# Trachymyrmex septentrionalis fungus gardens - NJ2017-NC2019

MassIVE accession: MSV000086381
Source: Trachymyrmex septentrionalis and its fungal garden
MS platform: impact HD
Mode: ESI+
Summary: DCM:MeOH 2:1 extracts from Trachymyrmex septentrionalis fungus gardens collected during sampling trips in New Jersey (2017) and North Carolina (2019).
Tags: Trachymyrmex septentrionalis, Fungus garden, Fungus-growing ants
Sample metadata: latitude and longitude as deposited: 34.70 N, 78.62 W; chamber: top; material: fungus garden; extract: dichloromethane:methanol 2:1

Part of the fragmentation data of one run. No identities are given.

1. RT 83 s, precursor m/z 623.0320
269.9241:4 289.9319:6 331.9436:11 351.9515:7 393.9634:18 395.9599:4 413.9708:12 415.9658:10 455.9818:16 457.9793:5 475.9891:20 477.9852:38 540.0036:85 541.0067:10 558.0150:28 623.0316:100

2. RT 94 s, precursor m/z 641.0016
602.0245:100 603.0356:26

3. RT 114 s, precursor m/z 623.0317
289.9303:6 331.9445:9 351.9510:7 353.9480:4 393.9636:20 395.9609:4 413.9708:12 415.9659:11 455.9825:18 457.9778:5 475.9899:20 477.9848:33 540.0032:89 541.0072:10 558.0151:29 623.0323:100

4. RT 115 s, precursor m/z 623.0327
289.9314:5 290.9154:4 291.9279:4 331.9442:9 351.9518:6 393.9639:17 413.9717:12 415.9657:10 455.9832:16 457.9786:5 475.9900:18 477.9856:29 478.9871:5 540.0037:82 541.0081:10 558.0146:25 623.0314:100

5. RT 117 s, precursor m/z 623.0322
287.9342:4 289.9314:4 331.9455:9 351.9521:7 393.9643:20 413.9706:13 415.9670:12 455.9839:17 457.9787:6 475.9902:18 477.9869:33 478.9813:4 540.0048:89 541.0069:9 558.0153:27 623.0325:100

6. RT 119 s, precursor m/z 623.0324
289.9311:6 290.9164:4 331.9442:13 351.9518:8 353.9480:4 393.9646:20 413.9713:12 415.9677:12 455.9832:17 457.9773:6 475.9894:18 477.9857:36 540.0038:87 541.0049:11 558.0148:31 623.0313:100

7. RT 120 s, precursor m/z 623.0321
289.9310:6 331.9438:11 351.9515:6 353.9482:4 393.9641:18 413.9717:11 415.9659:10 455.9818:16 457.9784:6 475.9904:18 477.9855:33 540.0039:87 541.0057:10 558.0150:29 623.0322:100

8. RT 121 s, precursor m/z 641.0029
602.0259:100 603.0485:30 640.9998:24

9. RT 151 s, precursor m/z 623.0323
287.9356:4 289.9315:7 290.9152:5 291.9268:4 311.9386:4 331.9454:11 333.9399:4 351.9506:7 353.9467:5 373.9581:5 393.9643:21 395.9634:4 413.9709:14 415.9669:14 455.9828:23 457.9777:6 475.9900:19 477.9854:34 478.9845:4 540.0040:94 541.0074:10 558.0162:31 623.0314:100

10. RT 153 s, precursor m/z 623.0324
269.9245:4 289.9317:6 291.9268:4 329.9497:4 331.9436:10 351.9522:8 373.9568:4 393.9641:21 395.9600:4 413.9708:13 415.9670:14 455.9828:17 457.9787:5 475.9901:22 477.9856:35 540.0043:90 541.0070:10 558.0153:34 623.0319:100

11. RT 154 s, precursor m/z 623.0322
125.9662:4 269.9246:4 289.9302:5 291.9269:5 331.9439:10 351.9514:8 353.9490:5 393.9640:19 395.9588:4 413.9712:13 415.9675:13 455.9835:19 457.9786:7 475.9896:22 477.9852:35 478.9842:4 540.0043:91 541.0054:10 558.0151:30 559.0183:4 623.0320:100

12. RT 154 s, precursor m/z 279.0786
81.0130:3 92.0199:24 95.0313:5 107.0313:3 108.0169:63 109.0202:5 110.0338:3 122.0459:10 123.0514:4 124.0613:100 125.0650:10 155.9893:46 156.9921:3 186.0143:31 204.0258:66 205.0272:6 213.0957:26 214.0973:5 279.0774:20

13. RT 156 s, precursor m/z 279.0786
65.0048:4 92.0194:23 93.0241:4 95.0310:7 108.0167:71 109.0204:5 122.0457:10 123.0527:4 124.0614:100 125.0478:4 125.0620:6 155.9891:44 186.0134:26 204.0260:49 205.0294:5 213.0968:18 279.0780:10

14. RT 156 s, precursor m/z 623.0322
289.9316:6 331.9428:9 333.9383:4 351.9519:8 353.9481:4 373.9567:4 393.9644:17 413.9708:12 415.9661:12 455.9835:14 457.9790:5 475.9895:19 477.9851:32 540.0043:83 541.0077:8 558.0148:31 623.0312:100

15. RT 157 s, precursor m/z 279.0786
92.0195:27 93.0269:4 95.0306:6 108.0167:70 109.0206:6 110.0329:4 122.0452:10 123.0525:4 124.0616:100 125.0480:4 125.0634:7 155.9892:42 186.0137:28 204.0262:52 205.0266:4 213.0959:23 279.0768:11

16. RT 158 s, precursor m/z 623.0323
289.9313:5 290.9161:4 331.9446:11 351.9505:7 353.9473:5 393.9647:18 413.9711:12 415.9677:10 455.9834:18 457.9802:6 475.9897:20 477.9858:33 478.9829:4 540.0045:91 541.0062:10 558.0156:31 623.0320:100

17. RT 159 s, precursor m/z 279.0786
65.0050:5 80.0179:3 92.0193:18 93.0265:6 103.0265:3 108.0173:53 120.0549:10 122.0445:12 123.0524:4 124.0618:100 125.0631:5 155.9897:30 156.9931:4 159.0948:4 173.0769:3 186.0129:29 204.0255:41 205.0290:4 213.0967:20 279.0778:11

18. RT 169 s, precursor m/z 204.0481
89.0094:4 116.0229:26 119.0609:3 129.0474:4 144.0211:31 145.0286:4 162.0337:100 163.0379:13

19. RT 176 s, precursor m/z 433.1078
120.0543:3 135.0553:4 145.0779:4 151.0160:6 167.0858:4 171.0605:3 177.0380:4 271.0470:4 281.0706:7 283.0483:100 284.0508:20 295.0482:11 309.0287:3 309.0657:21 313.0605:70 314.0659:13 323.0799:26 324.0820:4 325.0621:3 333.0744:3 337.0586:16 338.0693:6 349.0598:14 350.0708:5 351.0784:6 361.0626:11 367.0706:5 379.0728:12 380.0770:4 394.9853:6 397.0836:9 431.1832:3

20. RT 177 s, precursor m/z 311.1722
91.0250:6 93.0396:6 107.0551:5 109.0371:6 121.0752:8 123.0539:7 125.0342:6 137.0378:8 143.0640:6 145.0762:6 157.0842:10 161.1098:5 171.0944:6 173.0744:7 190.9935:6 201.0716:9 209.0231:5 231.1217:6 309.1201:7 309.1514:9 311.1723:100

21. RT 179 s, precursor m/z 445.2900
97.0364:12 123.0554:15 125.0694:10 165.1074:13 173.0757:19 191.0875:20 215.1266:14 249.1355:15 255.1599:21 265.1433:19 283.1559:18 295.1932:10 297.0647:100 298.0675:17 301.1687:37 302.1751:15 313.2063:17 323.0823:19 327.0764:52 328.0801:10 329.2022:17 330.2052:9 331.2188:31 332.2211:10 335.1913:10 337.0983:23 351.0780:23 353.1989:11 363.0777:12 371.2132:73 372.2161:18 375.0785:12 409.2666:20 427.2799:35 428.2833:12 445.2878:33

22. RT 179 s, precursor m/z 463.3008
81.0378:9 99.0534:9 123.0542:7 125.0698:13 145.0819:11 159.0953:9 165.1064:31 173.0762:9 187.0911:9 189.0719:9 191.0890:11 199.0927:9 207.0883:7 213.1080:8 231.1226:13 249.1336:16 265.1438:14 283.1550:24 299.1554:9 301.1694:100 302.1708:25 303.1823:14 311.1920:13 329.2009:20 331.2143:9 339.1880:7 371.2134:18 407.2538:7 409.2705:23 410.2711:7 425.2566:7 427.2800:25 443.2782:7 445.2895:39 446.2943:10 461.2859:13

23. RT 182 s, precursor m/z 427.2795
81.0372:4 93.0399:5 97.0351:4 99.0145:5 102.0634:5 115.0195:6 123.0568:4 123.0907:11 127.0496:5 145.0783:4 155.0601:5 159.0438:35 159.0926:5 161.0766:5 171.0976:5 173.0780:6 176.0695:7 187.0907:6 197.1137:5 215.1261:5 216.1063:100 225.1113:7 233.1109:5 242.1238:8 255.1580:5 265.1495:6 281.1324:4 283.1587:9 301.1693:8 305.1761:5 325.1671:4 335.1891:8 353.2013:15 409.2648:6 425.2068:19 427.2839:7

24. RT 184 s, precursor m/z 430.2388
81.0377:3 84.0501:5 99.0148:8 102.0639:5 115.0124:12 123.0911:11 124.0956:4 159.0433:42 216.1063:100 217.1082:12 242.1255:4 298.1870:4 303.0400:3 427.2265:3 430.2349:6

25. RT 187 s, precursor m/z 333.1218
95.0580:5 109.0732:3 119.0643:3 123.0534:3 131.0630:4 135.0553:4 145.0795:5 157.0783:3 159.0948:4 163.0554:4 172.1103:5 187.0978:3 189.0733:4 207.0816:100 208.0827:10 225.1061:4 285.1732:4 298.1689:6 333.1210:35

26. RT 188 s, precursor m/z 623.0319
125.9659:4 269.9252:4 289.9316:6 290.9165:4 291.9265:4 331.9434:11 351.9514:7 353.9483:4 393.9646:19 413.9723:12 415.9652:12 455.9821:18 457.9793:7 475.9909:19 477.9864:34 540.0042:88 541.0055:10 558.0155:30 559.0173:4 623.0318:100

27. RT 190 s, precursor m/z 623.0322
269.9247:5 287.9354:4 289.9311:6 290.9169:4 291.9263:4 331.9451:11 351.9523:7 353.9459:6 373.9583:4 393.9633:22 395.9612:4 413.9711:12 415.9671:12 455.9825:19 457.9802:6 475.9906:21 477.9858:35 540.0044:89 541.0064:11 558.0156:30 623.0320:100

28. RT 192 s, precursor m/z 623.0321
269.9244:4 289.9318:8 290.9159:5 291.9272:4 311.9380:4 329.9493:4 331.9436:13 333.9406:4 351.9501:9 353.9467:4 373.9555:4 393.9636:23 395.9606:4 413.9716:14 415.9674:12 455.9832:17 457.9800:7 475.9892:21 477.9850:36 478.9818:4 540.0046:98 541.0070:10 558.0162:31 623.0319:100

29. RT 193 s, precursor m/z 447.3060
81.0385:46 99.0516:57 107.0586:13 109.0736:100 110.0781:12 121.0751:10 135.0923:11 143.0624:9 145.0776:13 147.0925:9 159.0937:10 161.0743:9 173.0762:21 173.1114:9 187.0939:11 191.0880:9 213.1131:9 227.1266:10 231.1228:15 249.1352:24 283.1558:16 285.1735:25 301.1691:64 302.1761:38 303.1841:46 304.1877:13 313.2058:30 331.2173:84 332.2205:18 343.2179:13 355.2190:13 393.2722:9 411.2828:36 412.2875:12 429.2948:81 430.2980:25

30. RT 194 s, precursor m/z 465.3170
81.0380:26 99.0516:24 107.0578:14 109.0739:100 110.0780:9 121.0752:9 135.0923:9 145.0779:10 147.0938:12 159.0594:8 159.0955:11 161.0742:8 161.1117:13 171.0585:7 171.0971:8 173.0751:23 173.1104:8 175.0922:8 179.1223:12 185.1126:8 187.0922:12 191.0874:16 197.1132:9 205.1046:9 213.1111:12 215.1269:12 227.1267:9 231.1220:15 249.1354:15 267.1609:8 285.1730:11 331.2174:18 393.2746:10 411.2815:14 429.2938:48 430.2978:20
